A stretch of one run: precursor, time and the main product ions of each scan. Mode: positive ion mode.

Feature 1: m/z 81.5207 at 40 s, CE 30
+++, over 20% | 56.965	71.030
++, 5 to 20% | 79.018
+, up to 5% | 62.024

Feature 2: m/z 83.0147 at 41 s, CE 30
+++, over 20% | 71.030	80.035
++, 5 to 20% | 72.028	67.055	81.033
+, up to 5% | 62.024	56.050

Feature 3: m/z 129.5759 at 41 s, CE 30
+++, over 20% | 84.081
++, 5 to 20% | 80.920	70.589	126.940	89.775	74.527	83.169

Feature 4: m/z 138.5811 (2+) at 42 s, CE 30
+++, over 20% | 84.045	84.081	130.086
++, 5 to 20% | 56.050	68.779	85.084
+, up to 5% | 128.019	67.055	97.427	70.066	147.112	84.960	74.060	131.089

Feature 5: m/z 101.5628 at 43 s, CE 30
+++, over 20% | 69.857	97.427	60.100	62.356	97.270

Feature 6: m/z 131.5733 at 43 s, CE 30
+++, over 20% | 69.215	97.424	118.203	95.219	126.871	51.072

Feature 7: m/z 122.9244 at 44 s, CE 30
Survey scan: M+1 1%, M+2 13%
+++, over 20% | 68.927	97.426	106.305	56.346

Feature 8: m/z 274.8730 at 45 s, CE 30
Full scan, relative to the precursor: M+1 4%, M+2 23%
+++, over 20% | 122.924
++, 5 to 20% | 207.051	190.912
+, up to 5% | 206.886

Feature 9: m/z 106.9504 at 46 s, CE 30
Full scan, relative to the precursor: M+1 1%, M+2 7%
+++, over 20% | 98.776	68.227	87.362	52.540	80.436	57.569

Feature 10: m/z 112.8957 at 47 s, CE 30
+++, over 20% | 68.199	97.426	68.195	79.263

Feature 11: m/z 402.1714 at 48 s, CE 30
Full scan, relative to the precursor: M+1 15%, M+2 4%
+++, over 20% | 60.056
+, up to 5% | 120.966

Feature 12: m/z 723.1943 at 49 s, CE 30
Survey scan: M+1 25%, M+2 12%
+++, over 20% | 381.079
++, 5 to 20% | 382.083

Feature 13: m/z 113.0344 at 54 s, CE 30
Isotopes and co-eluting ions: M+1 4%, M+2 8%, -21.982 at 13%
+++, over 20% | 70.590	56.574	86.940	71.442	80.368	59.749	88.942	69.809	61.699

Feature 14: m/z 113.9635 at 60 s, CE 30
+++, over 20% | 77.980	66.042	59.919	66.024

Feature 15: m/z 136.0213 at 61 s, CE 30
+++, over 20% | 136.022	92.005	134.374	90.195	69.105	74.387	74.342	59.893

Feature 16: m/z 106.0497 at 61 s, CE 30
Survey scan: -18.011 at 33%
+++, over 20% | 69.629	97.425	71.562	57.555	66.813

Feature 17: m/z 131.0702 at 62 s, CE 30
+++, over 20% | 86.097	121.349	73.545	63.024	71.669	77.910
++, 5 to 20% | 76.219

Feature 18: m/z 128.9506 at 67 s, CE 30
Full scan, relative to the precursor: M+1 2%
+++, over 20% | 69.987	56.944	73.494

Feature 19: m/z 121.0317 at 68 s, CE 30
+++, over 20% | 112.643	93.190	60.155	89.552	78.201	74.167

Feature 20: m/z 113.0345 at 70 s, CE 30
+++, over 20% | 70.590	56.230	64.669	54.530

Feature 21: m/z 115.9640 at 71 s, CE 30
+++, over 20% | 70.590	94.039	51.875	88.946	65.375

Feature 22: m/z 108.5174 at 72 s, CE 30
+++, over 20% | 66.441	64.549	92.960	60.208	83.757	83.590	56.381	59.941

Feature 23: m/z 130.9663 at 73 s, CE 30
+++, over 20% | 66.225	95.214	70.593	76.423	86.366

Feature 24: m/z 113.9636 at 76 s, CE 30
+++, over 20% | 97.426	97.274	101.295	77.252	101.952

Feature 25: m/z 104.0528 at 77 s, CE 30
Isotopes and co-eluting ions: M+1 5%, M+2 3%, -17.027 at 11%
+++, over 20% | 69.039	97.425	74.169	79.901

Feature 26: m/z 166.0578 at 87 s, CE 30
+++, over 20% | 120.081
+, up to 5% | 121.084	103.054	131.049	124.047

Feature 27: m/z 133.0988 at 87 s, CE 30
+++, over 20% | 87.100	86.097
++, 5 to 20% | 70.074
+, up to 5% | 69.070	50.071

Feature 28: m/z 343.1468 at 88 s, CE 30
+++, over 20% | 60.056
++, 5 to 20% | 152.057
+, up to 5% | 284.100

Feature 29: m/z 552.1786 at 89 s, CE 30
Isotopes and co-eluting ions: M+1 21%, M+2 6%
+++, over 20% | 152.057
++, 5 to 20% | 284.099
+, up to 5% | 137.046	153.061

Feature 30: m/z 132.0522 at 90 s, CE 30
+++, over 20% | 86.097
++, 5 to 20% | 69.070
+, up to 5% | 52.899	105.107

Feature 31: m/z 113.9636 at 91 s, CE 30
+++, over 20% | 67.844	97.425
++, 5 to 20% | 69.695	88.196	84.256	60.003

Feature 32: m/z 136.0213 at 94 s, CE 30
+++, over 20% | 136.021	70.260	127.238	56.969	97.160

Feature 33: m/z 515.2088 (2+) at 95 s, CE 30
+++, over 20% | 137.046	229.119
++, 5 to 20% | 183.113	269.086	247.129	118.086	132.102
+, up to 5% | 269.114	269.108	86.097	771.983	72.081	129.102	84.045

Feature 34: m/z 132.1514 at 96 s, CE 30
+++, over 20% | 86.097
++, 5 to 20% | 70.542	96.665
+, up to 5% | 76.334	52.404	53.294	53.269	92.264

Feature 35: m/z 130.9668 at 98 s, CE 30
+++, over 20% | 86.097

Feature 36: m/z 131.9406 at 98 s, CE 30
+++, over 20% | 86.097
++, 5 to 20% | 82.407	128.026	64.327

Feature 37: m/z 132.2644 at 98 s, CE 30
+++, over 20% | 86.097
++, 5 to 20% | 126.475

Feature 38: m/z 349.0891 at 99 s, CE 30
+++, over 20% | 349.089
++, 5 to 20% | 86.097	202.128	60.056	72.081	307.921	132.102

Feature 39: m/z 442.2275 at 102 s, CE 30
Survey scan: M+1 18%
+++, over 20% | 132.102	86.097
+, up to 5% | 133.105

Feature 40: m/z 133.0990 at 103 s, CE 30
+++, over 20% | 87.100	86.097
++, 5 to 20% | 86.076	51.004

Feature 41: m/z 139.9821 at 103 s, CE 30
+++, over 20% | 116.966	139.982	68.862	97.426	52.141	57.438
++, 5 to 20% | 68.865	55.439	97.162	59.738	125.529	70.447

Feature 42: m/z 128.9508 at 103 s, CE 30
+++, over 20% | 97.426	69.553	110.651	77.079	53.328	82.134

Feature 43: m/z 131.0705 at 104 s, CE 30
+++, over 20% | 86.096
++, 5 to 20% | 61.393	89.129	59.468

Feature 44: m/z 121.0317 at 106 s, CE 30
+++, over 20% | 68.794	97.427	68.664	66.731	66.748	72.807	75.676

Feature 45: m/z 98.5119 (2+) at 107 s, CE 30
+++, over 20% | 81.070	87.004	57.935	113.964	79.055	72.938	70.066
++, 5 to 20% | 88.004	97.009	55.055	115.964	131.974	90.947	71.049

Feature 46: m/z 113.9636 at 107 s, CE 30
+++, over 20% | 70.393	79.518	79.833	71.231	81.782	52.507

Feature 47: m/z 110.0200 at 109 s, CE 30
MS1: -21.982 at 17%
+++, over 20% | 70.594	99.386	97.427	87.703	61.189	65.027	62.406	66.599	62.235	58.568

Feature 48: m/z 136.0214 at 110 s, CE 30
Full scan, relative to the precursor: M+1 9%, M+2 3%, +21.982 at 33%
+++, over 20% | 68.667	97.424	136.021	68.664	116.810	64.710	64.720	53.093

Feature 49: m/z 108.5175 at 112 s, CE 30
+++, over 20% | 69.629	97.424	69.652	69.632	67.178	64.940	52.005	60.838	76.912

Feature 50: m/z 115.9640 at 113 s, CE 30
+++, over 20% | 97.728	106.316	69.285

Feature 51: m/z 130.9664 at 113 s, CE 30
+++, over 20% | 86.096	106.344	94.997	122.908	97.425	116.654	119.192	64.796	83.486	80.344

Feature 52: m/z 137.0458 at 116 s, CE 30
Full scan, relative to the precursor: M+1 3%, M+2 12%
+++, over 20% | 68.779	137.046	97.422	97.428	68.782	95.581	52.297	89.640	62.544	85.037	105.866	51.131	120.390	88.786

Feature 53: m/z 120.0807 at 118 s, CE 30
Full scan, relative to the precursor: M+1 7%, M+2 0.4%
+++, over 20% | 113.851	62.382	87.429

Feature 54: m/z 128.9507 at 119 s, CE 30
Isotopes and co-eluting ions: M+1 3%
+++, over 20% | 69.451	68.857	57.584	97.282	105.789	95.424

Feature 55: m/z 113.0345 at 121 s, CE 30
+++, over 20% | 68.523	97.426	59.571	65.255	70.917	91.347	69.367

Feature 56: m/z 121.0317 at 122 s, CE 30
+++, over 20% | 69.172	97.427	97.422	64.957	66.601	69.175	67.538	71.220

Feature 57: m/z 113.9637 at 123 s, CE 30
+++, over 20% | 97.424	69.436	58.450

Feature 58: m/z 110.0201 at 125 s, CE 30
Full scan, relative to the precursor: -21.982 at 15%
+++, over 20% | 69.965	82.730	62.081	104.782	100.053

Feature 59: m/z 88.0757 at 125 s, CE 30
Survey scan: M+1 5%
+++, over 20% | 88.076

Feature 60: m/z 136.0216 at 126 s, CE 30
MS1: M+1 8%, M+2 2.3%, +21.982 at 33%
+++, over 20% | 69.099	136.022	97.422	89.834	53.554	59.528	115.651	118.758	68.711	54.960	69.596

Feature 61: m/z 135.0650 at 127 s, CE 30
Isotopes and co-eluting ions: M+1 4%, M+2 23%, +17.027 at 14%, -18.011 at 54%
+++, over 20% | 120.166	121.178

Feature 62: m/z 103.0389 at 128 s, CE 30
+++, over 20% | 93.808

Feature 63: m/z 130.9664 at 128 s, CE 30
+++, over 20% | 97.423	74.150	117.204	55.821

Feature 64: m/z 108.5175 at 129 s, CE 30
+++, over 20% | 99.532	105.411	63.315

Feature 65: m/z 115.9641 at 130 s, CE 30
+++, over 20% | 97.426	68.963	69.889	59.970	57.326	59.851	55.190	75.314	68.633

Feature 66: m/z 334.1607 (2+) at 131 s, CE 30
+++, over 20% | 201.123	86.097	229.119	189.087
++, 5 to 20% | 217.082	144.065	316.150	88.039	141.102	118.086	126.055	183.113	72.081	173.128

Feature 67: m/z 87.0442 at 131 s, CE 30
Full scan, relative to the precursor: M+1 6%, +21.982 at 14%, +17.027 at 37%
+++, over 20% | 87.044	70.066	59.050
++, 5 to 20% | 69.070	69.034	56.050	71.050	68.890

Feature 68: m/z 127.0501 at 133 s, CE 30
+++, over 20% | 64.560	97.423	52.327

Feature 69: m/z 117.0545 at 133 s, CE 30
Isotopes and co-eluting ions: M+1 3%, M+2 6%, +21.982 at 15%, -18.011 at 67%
+++, over 20% | 68.460	97.426	65.867	94.479	81.601	64.120	101.764	68.880	53.704

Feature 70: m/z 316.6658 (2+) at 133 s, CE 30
+++, over 20% | 88.039	147.076	86.097	84.081	130.086	147.113	84.044	129.102	217.082	130.050	181.061
++, 5 to 20% | 143.118	278.142	183.113

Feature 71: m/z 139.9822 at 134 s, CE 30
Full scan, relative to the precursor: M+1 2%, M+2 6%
+++, over 20% | 116.966	139.982
++, 5 to 20% | 62.989	71.049	73.005

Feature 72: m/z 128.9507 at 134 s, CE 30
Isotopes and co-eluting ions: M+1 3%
+++, over 20% | 123.965	80.373	101.860	51.172

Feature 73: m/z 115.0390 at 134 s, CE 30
+++, over 20% | 70.594	58.804	111.313	67.140	90.392

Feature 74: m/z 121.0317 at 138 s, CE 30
+++, over 20% | 74.027	59.088	51.518	108.786	59.642	110.507	110.203

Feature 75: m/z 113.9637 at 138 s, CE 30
+++, over 20% | 69.435	89.842	87.181	80.403

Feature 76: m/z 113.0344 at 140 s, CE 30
+++, over 20% | 68.048	68.044	97.428	69.508	78.605

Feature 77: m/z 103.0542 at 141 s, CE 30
+++, over 20% | 68.686	97.426	68.683	87.035	80.883	50.517

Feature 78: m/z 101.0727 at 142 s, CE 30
+++, over 20% | 68.486	97.424	99.514	70.345	89.261
++, 5 to 20% | 72.017	72.882

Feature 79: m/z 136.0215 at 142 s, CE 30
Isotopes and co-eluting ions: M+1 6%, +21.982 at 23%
+++, over 20% | 136.022	69.099	97.424	67.798	96.059	110.517	116.833	125.685	52.698

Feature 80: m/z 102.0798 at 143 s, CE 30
+++, over 20% | 65.124

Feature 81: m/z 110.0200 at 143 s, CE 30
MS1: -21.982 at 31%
+++, over 20% | 83.027	62.904

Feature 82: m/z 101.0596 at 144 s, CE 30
+++, over 20% | 65.552

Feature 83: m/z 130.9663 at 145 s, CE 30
+++, over 20% | 101.509	97.425	91.461	50.335

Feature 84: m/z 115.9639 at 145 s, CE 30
+++, over 20% | 84.602	64.775	64.251	67.065	55.958	62.314	91.265	90.772

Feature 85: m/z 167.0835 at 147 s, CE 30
+++, over 20% | 121.084
++, 5 to 20% | 120.081
+, up to 5% | 132.052	104.057

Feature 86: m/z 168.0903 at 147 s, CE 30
+++, over 20% | 120.081	122.088	121.084
++, 5 to 20% | 168.091	116.966
+, up to 5% | 139.982	103.054	140.034	105.061	133.056

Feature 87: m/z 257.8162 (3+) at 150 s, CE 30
+++, over 20% | 86.096	70.066	84.081	265.158	84.045	197.128	129.102
++, 5 to 20% | 57.070	265.659	401.216	130.086	216.632	147.112	462.296

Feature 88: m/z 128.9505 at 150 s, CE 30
+++, over 20% | 68.268	97.422	97.428
++, 5 to 20% | 78.912

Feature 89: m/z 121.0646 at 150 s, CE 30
+++, over 20% | 59.534

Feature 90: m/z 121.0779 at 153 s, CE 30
+++, over 20% | 69.142	69.138	95.386	107.519	97.422	94.256	73.030	97.954

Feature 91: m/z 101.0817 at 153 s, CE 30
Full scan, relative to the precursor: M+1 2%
+++, over 20% | 85.009	98.959	91.110	55.060	96.882	56.078	55.966	76.049	56.899	79.944	82.979	89.980	71.904	79.874

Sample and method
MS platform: Thermo Scientific Q Exactive Plus
